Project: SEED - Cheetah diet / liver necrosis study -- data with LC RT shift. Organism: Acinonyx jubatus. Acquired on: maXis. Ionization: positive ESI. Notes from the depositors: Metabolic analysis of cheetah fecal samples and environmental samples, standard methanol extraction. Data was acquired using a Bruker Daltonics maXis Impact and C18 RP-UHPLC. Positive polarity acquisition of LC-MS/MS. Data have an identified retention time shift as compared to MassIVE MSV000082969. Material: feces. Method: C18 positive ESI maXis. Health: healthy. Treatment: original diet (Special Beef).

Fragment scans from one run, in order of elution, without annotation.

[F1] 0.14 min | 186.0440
72.9382 [59],
80.9478 [88],
84.9607 [999],
102.9698 [195],
116.9744 [113],
118.9688 [63],
125.9861 [64],
126.9675 [109],
140.9598 [55],
143.9969 [58]

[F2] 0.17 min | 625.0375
477.9898 [50],
540.0054 [126],
558.0176 [42],
622.0289 [999],
623.0317 [181]

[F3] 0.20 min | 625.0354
455.9881 [30],
477.9891 [41],
540.0057 [116],
558.0175 [36],
622.0289 [999],
623.0313 [172]

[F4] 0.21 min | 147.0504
68.9830 [265],
84.0819 [31],
84.9604 [999],
86.9937 [170],
87.9957 [71],
88.9898 [33],
96.9883 [48],
99.0282 [31],
102.9696 [59],
105.0037 [123],
117.0410 [62]

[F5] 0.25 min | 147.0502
84.0455 [315],
84.9602 [39],
87.0450 [999],
88.0478 [43]

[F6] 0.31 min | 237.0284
72.9377 [218],
84.9604 [531],
85.0133 [81],
98.9769 [66],
100.9920 [999],
102.9863 [67],
110.9759 [106],
116.9637 [659],
119.0019 [227],
121.0653 [131],
128.9864 [823],
134.9740 [286],
146.9970 [451],
157.0594 [79],
165.0071 [243],
174.9930 [158],
183.0175 [161],
193.0000 [123]

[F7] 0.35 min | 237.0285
72.9354 [149],
84.0799 [58],
84.9608 [370],
100.9922 [873],
101.9927 [65],
102.0549 [57],
106.0486 [64],
116.9638 [999],
117.9668 [67],
119.0010 [158],
128.9866 [662],
134.9739 [282],
144.9580 [111],
146.9971 [424],
160.9921 [68],
165.0072 [241],
174.9902 [88],
183.0168 [119]

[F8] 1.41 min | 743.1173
105.0709 [163],
122.0970 [166],
622.0297 [999],
623.0336 [151],
644.0114 [43]

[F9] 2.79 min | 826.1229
138.0550 [38],
168.0643 [34],
188.0708 [398],
189.0732 [55],
204.0859 [67],
205.0977 [137],
622.0288 [999],
623.0300 [155],
624.0319 [30]

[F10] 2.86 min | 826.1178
168.0647 [40],
188.0714 [344],
189.0747 [45],
204.0861 [40],
205.0979 [150],
622.0295 [999],
623.0312 [157]

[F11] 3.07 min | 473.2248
116.0712 [157],
122.0610 [30],
155.0819 [37],
187.1095 [40],
189.0872 [44],
195.0767 [620],
196.0796 [70],
213.0871 [41],
223.0714 [999],
224.0747 [159],
232.1432 [32],
294.1449 [123],
322.1415 [89]

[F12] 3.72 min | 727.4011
155.0823 [170],
213.0878 [212],
226.1563 [105],
254.1513 [287],
298.1765 [151],
325.2218 [81],
326.1712 [199],
353.2183 [173],
410.2406 [105],
454.2672 [268],
482.2624 [136],
509.3068 [86],
569.3295 [147],
571.3086 [999],
572.3101 [332],
573.3129 [78],
610.3583 [125],
727.4032 [79]

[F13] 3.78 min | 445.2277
126.0241 [34],
184.0904 [623],
185.0969 [305],
186.0975 [41],
188.1066 [132],
201.1156 [114],
202.1210 [133],
203.1247 [30],
216.1387 [999],
217.1427 [164],
229.1543 [107],
257.1233 [35],
342.1631 [130],
343.1662 [40],
401.2374 [269],
402.2400 [65]

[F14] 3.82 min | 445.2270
70.0660 [80],
86.0963 [79],
101.0721 [61],
120.0826 [88],
129.1012 [73],
136.0792 [68],
160.0425 [74],
184.0907 [516],
185.0963 [487],
188.1060 [129],
201.1154 [114],
202.1203 [186],
216.1386 [999],
217.1405 [189],
220.1324 [96],
229.1541 [125],
342.1649 [71],
401.2361 [218]

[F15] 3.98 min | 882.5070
157.0973 [100],
172.1109 [86],
173.0936 [155],
189.0869 [193],
204.0957 [81],
226.1580 [80],
255.0663 [402],
311.1707 [174],
335.0195 [203],
410.2390 [172],
523.3256 [176],
613.3313 [999],
614.3333 [367],
615.3308 [85],
679.4166 [118],
726.4169 [90],
727.4216 [85],
882.4987 [272]

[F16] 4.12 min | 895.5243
217.1183 [583],
254.1519 [204],
285.1938 [146],
313.1868 [214],
367.2342 [196],
398.2761 [251],
410.2384 [152],
426.2747 [256],
470.2615 [967],
471.2645 [217],
540.3419 [685],
541.3425 [163],
566.3360 [136],
571.3129 [154],
651.4211 [151],
679.4124 [999],
680.4156 [505],
895.5247 [744]

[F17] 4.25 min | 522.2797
86.0969 [59],
132.1017 [36],
173.0953 [40],
185.0897 [34],
271.0609 [230],
272.0633 [147],
283.1421 [33],
298.1762 [62],
351.1632 [51],
369.1774 [93],
387.1862 [129],
405.1966 [80],
443.1464 [37],
467.1429 [41],
485.1508 [519],
486.1567 [44],
503.1629 [999],
504.1650 [157]

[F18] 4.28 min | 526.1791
86.0980 [41],
214.9539 [31],
232.9696 [39],
369.1716 [59],
387.1862 [139],
388.1897 [46],
405.1944 [125],
406.1874 [44],
423.2079 [69],
485.1550 [470],
486.1557 [129],
487.1611 [54],
503.1069 [39],
503.1615 [999],
504.1652 [295],
505.1652 [103],
521.1733 [62],
522.1702 [33]

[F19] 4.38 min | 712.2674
148.0047 [25],
409.2346 [34],
410.2400 [21],
534.2504 [100],
535.2534 [21],
550.2144 [578],
551.2169 [167],
552.2199 [58],
568.2247 [98],
569.2217 [26],
712.2668 [999]

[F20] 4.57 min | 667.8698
70.0667 [55],
136.0775 [48],
169.1347 [88],
172.0737 [85],
183.1489 [85],
186.1238 [50],
211.1435 [126],
217.0824 [42],
224.0685 [42],
229.1553 [999],
230.1585 [283],
311.1706 [45],
371.1165 [75],
425.2716 [62],
487.2141 [67],
539.2420 [45],
572.2573 [49],
635.4186 [43]

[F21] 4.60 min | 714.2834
411.2523 [16],
518.2560 [7],
522.2252 [5],
534.2233 [16],
536.2658 [42],
537.2667 [10],
552.2316 [67],
553.2335 [23],
554.2322 [8],
573.3049 [11],
698.3182 [68],
699.3212 [23],
700.3170 [8],
714.2827 [999]

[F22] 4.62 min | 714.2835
148.0037 [9],
204.0840 [13],
411.2520 [17],
534.2090 [11],
535.2361 [13],
536.2585 [60],
537.2608 [23],
538.2524 [11],
552.2335 [87],
553.2328 [58],
554.2421 [38],
570.2416 [17],
571.2498 [9],
573.3036 [24],
698.3195 [83],
699.3240 [28],
700.3227 [12],
714.2841 [999]

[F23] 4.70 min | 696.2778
127.0399 [18],
148.0050 [26],
187.0605 [25],
423.0822 [36],
437.2207 [15],
441.0933 [17],
497.0836 [39],
498.0824 [14],
500.2392 [12],
518.2549 [99],
519.2566 [22],
534.2199 [218],
535.2264 [64],
536.2263 [20],
557.1007 [20],
576.2278 [23],
680.3099 [31],
696.2724 [999]

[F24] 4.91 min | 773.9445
126.0226 [36],
227.1435 [36],
319.2430 [61],
337.2531 [251],
338.2565 [69],
462.2675 [999],
463.2705 [307],
464.2692 [100],
480.2782 [256],
481.2812 [77],
498.2888 [120],
499.2909 [36],
516.2982 [38]

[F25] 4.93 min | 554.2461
500.2166 [17],
501.2198 [5],
518.2275 [29],
519.2310 [8],
536.2366 [113],
537.2391 [36],
538.2346 [11],
554.2457 [999]

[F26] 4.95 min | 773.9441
126.0221 [44],
227.1444 [52],
319.2424 [68],
337.2536 [233],
338.2571 [59],
462.2674 [999],
463.2721 [307],
464.2673 [132],
480.2779 [221],
481.2788 [74],
498.2913 [97],
499.2916 [32],
516.3021 [32],
554.2491 [32]

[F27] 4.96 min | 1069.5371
462.2679 [387],
500.2136 [807],
501.2169 [310],
518.2256 [294],
538.2804 [999],
539.2866 [220],
554.2469 [921],
555.2543 [251],
560.2611 [389],
961.4730 [523],
962.4771 [323],
979.4802 [216],
997.4896 [219],
1015.4982 [268],
1033.5135 [496],
1034.5190 [343],
1051.5284 [420],
1052.5300 [285]

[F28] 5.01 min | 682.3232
148.0038 [507],
203.0510 [64],
395.2579 [120],
465.2720 [68],
484.2493 [184],
485.2494 [58],
502.2588 [487],
503.2563 [150],
520.2704 [961],
521.2770 [371],
522.2626 [66],
554.2512 [164],
555.2413 [60],
557.3108 [574],
558.3162 [207],
559.3217 [72],
560.2722 [90],
682.3190 [999]

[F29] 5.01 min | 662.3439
126.0232 [100],
208.0641 [61],
241.1971 [32],
319.2416 [55],
337.2521 [233],
338.2580 [76],
355.2642 [62],
462.2679 [999],
463.2714 [308],
464.2692 [71],
465.2655 [30],
480.2793 [225],
481.2839 [35],
554.2439 [36]

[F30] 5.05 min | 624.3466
477.9894 [48],
540.0070 [122],
558.0164 [41],
622.0286 [999]

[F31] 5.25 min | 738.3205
148.0007 [15],
173.0928 [15],
542.2966 [25],
543.2983 [16],
558.2629 [42],
559.2496 [15],
560.2979 [29],
561.3005 [18],
576.2636 [189],
577.2707 [90],
578.2692 [27],
580.2582 [15],
722.3595 [27],
736.3022 [33],
738.3181 [999]

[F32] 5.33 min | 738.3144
381.2105 [44],
503.2430 [40],
538.2523 [78],
544.2747 [53],
560.3001 [89],
576.2646 [190],
577.2657 [56],
648.1506 [52],
738.3209 [999]

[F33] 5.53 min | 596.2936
397.3109 [28],
516.2057 [52],
534.2212 [118],
535.2242 [27],
576.2617 [40],
578.2888 [68],
579.2900 [53],
594.2770 [340],
596.2925 [999]

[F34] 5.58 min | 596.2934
279.0517 [83],
397.3091 [88],
561.2667 [72],
578.2919 [144],
579.2791 [45],
594.2803 [215],
596.2923 [999]

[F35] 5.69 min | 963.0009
85.0295 [147],
95.0837 [103],
145.0511 [108],
423.3689 [177],
424.3658 [113],
441.3769 [216],
442.3744 [200],
445.1372 [162],
491.7422 [230],
500.2405 [192],
500.7492 [147],
507.1367 [999],
508.1381 [173],
509.1381 [106],
599.4001 [101],
617.1434 [100],
733.3130 [161],
835.4009 [99]

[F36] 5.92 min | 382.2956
69.0688 [116],
81.0708 [66],
85.0292 [999],
93.0697 [74],
95.0869 [62],
97.1034 [56],
107.0870 [58],
109.1005 [313],
110.1024 [62],
121.1041 [49],
123.1160 [97],
144.1028 [259],
153.1302 [53],
165.1268 [49],
177.1646 [101],
221.1922 [61],
241.1440 [94],
382.2935 [634]

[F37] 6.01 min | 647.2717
205.1002 [55],
255.1072 [259],
283.1079 [139],
299.1402 [999],
300.1134 [60],
300.1436 [205],
301.1185 [71],
313.1176 [55],
326.1349 [69],
327.1340 [80],
328.1353 [60],
329.1532 [75],
411.1594 [75],
443.1826 [175],
644.0139 [61],
647.2724 [476]

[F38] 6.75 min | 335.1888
110.9751 [60],
124.9937 [38],
167.0427 [46],
225.0803 [195],
226.0801 [34],
243.0906 [340],
244.0936 [52],
250.0841 [38],
261.1016 [228],
317.1800 [603],
318.1844 [142],
333.1759 [45],
335.1902 [999]

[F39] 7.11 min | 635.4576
225.0778 [47],
261.1000 [55],
319.1938 [62],
337.2050 [659],
338.2086 [177],
355.2158 [999],
356.2207 [185],
373.2271 [78],
635.4497 [84]

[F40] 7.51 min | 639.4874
321.2107 [187],
322.2161 [31],
339.1669 [45],
339.2216 [995],
340.2283 [165],
341.2259 [33],
357.2319 [999],
358.2364 [138],
375.2417 [388],
376.2421 [76],
639.4858 [217]

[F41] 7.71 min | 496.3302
117.0931 [43],
493.3157 [98],
496.3310 [999]

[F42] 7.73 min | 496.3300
155.0343 [67],
496.3296 [999]

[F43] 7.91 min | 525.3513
347.1969 [50],
525.3512 [999]

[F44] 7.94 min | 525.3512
505.3424 [23],
522.3398 [38],
525.3515 [999]

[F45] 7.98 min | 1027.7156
1027.7090 [999]

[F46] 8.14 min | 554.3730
184.8859 [44],
299.1942 [90],
551.6228 [58],
554.3743 [999]

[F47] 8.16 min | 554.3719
117.0920 [18],
389.2518 [21],
551.3569 [18],
554.3726 [999]

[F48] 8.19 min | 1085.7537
117.0973 [37],
1085.7528 [999]

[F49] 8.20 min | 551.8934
80.9485 [783],
346.7861 [999],
389.2494 [940],
390.2510 [764]

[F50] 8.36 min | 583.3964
558.0207 [46],
563.3592 [36],
583.3932 [999]

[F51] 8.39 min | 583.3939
313.1973 [18],
505.3338 [12],
558.0131 [37],
583.3929 [999]

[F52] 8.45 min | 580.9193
578.3756 [999]

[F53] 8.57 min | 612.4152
612.4122 [999]

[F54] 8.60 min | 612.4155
505.3305 [15],
612.4161 [999]

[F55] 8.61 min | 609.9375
117.0914 [764],
325.8083 [583],
389.2507 [726],
447.2953 [999],
505.3384 [749],
563.3695 [583]

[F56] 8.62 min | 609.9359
117.0930 [557],
284.8084 [544],
331.2097 [490],
389.2520 [592],
447.2936 [999],
563.3823 [903]

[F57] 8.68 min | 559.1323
207.0332 [21],
223.0645 [64],
224.0656 [36],
225.0432 [44],
226.0494 [21],
227.0357 [27],
268.0001 [20],
281.0549 [33],
282.0558 [19],
283.0530 [27],
286.0049 [28],
299.0616 [25],
301.0628 [32],
356.0714 [28],
357.0720 [96],
358.0685 [49],
373.0960 [24],
559.1340 [999]

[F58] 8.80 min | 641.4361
121.0142 [35],
137.0072 [48],
153.0053 [24],
171.0153 [25],
391.3049 [35],
392.3094 [17],
447.2959 [20],
505.3416 [19],
641.4354 [999]

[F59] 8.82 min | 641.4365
117.0897 [27],
121.0138 [43],
137.0096 [33],
153.0070 [15],
171.0141 [53],
389.2498 [21],
391.3141 [29],
505.3395 [12],
641.4359 [999]

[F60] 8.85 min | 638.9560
137.0057 [721],
389.2505 [851],
563.3759 [999]

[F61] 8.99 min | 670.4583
137.0091 [31],
371.2435 [22],
391.3080 [33],
393.3062 [20],
447.2945 [18],
670.4571 [999]

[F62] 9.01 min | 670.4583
121.0147 [23],
137.0081 [19],
153.0046 [24],
171.0144 [19],
334.7873 [21],
352.7951 [18],
374.8176 [15],
391.3065 [29],
447.2975 [32],
505.3374 [23],
670.4569 [999]

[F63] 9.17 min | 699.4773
699.4768 [999]

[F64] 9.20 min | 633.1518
223.0640 [33],
225.0480 [24],
227.0440 [27],
266.9997 [19],
281.0560 [27],
283.0459 [19],
285.0097 [24],
286.0127 [40],
287.0079 [39],
299.0600 [48],
300.0613 [29],
301.0622 [61],
303.0615 [20],
355.0760 [64],
356.0719 [53],
357.0686 [111],
358.0667 [30],
633.1518 [999]

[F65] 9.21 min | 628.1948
73.0474 [138],
149.0451 [80],
207.0310 [89],
223.0636 [481],
225.0433 [190],
266.9998 [199],
281.0507 [192],
285.0108 [310],
286.0103 [79],
299.0620 [351],
300.0641 [109],
355.0709 [999],
356.0713 [280],
357.0686 [166],
359.0302 [173],
371.1042 [214],
372.1035 [90],
429.0902 [93]

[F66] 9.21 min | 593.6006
147.0652 [47],
221.0875 [60],
267.0026 [78],
281.0539 [127],
285.0078 [132],
286.0136 [77],
299.0630 [163],
309.3325 [203],
310.3126 [999],
311.3121 [208],
327.3389 [283],
328.3456 [101],
355.0733 [248],
356.0717 [137],
357.0725 [59],
400.9801 [92],
401.9940 [46]

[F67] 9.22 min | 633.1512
223.0636 [49],
224.0679 [29],
225.0426 [23],
225.0634 [20],
266.9983 [21],
282.0520 [18],
285.0061 [32],
286.0081 [23],
287.0066 [26],
299.0692 [23],
301.0549 [21],
355.0694 [32],
356.0712 [80],
357.0668 [80],
358.0720 [30],
361.0271 [32],
373.0916 [20],
633.1500 [999]

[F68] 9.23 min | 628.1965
73.0483 [91],
207.0322 [86],
223.0641 [358],
225.0440 [217],
266.9987 [140],
281.0533 [183],
285.0110 [307],
297.0857 [76],
299.0631 [353],
300.0598 [122],
341.0222 [73],
355.0706 [999],
356.0721 [323],
357.0704 [138],
359.0248 [127],
360.0283 [104],
371.1006 [113],
625.0364 [71]

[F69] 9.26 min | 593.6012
282.2814 [86],
287.0085 [37],
309.3260 [194],
310.3127 [999],
311.3169 [150],
327.3388 [370],
328.3380 [118],
329.3467 [35],
355.0698 [56]

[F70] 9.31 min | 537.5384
184.8892 [65],
256.2633 [80],
281.2928 [157],
282.2470 [53],
282.2806 [999],
283.2858 [188],
284.2880 [72],
299.3054 [217],
307.1089 [54],
363.1699 [59]

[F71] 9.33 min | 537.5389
184.8873 [82],
256.2697 [112],
281.2950 [81],
282.2814 [999],
283.2781 [84],
284.2957 [43],
299.3067 [244],
309.2870 [61],
311.2968 [53]

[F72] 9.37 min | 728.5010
728.4988 [999],
728.9272 [33],
728.9995 [948]

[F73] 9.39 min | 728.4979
117.0951 [21],
728.4972 [999]

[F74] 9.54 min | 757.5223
184.8880 [89],
284.8165 [55],
757.5207 [999]
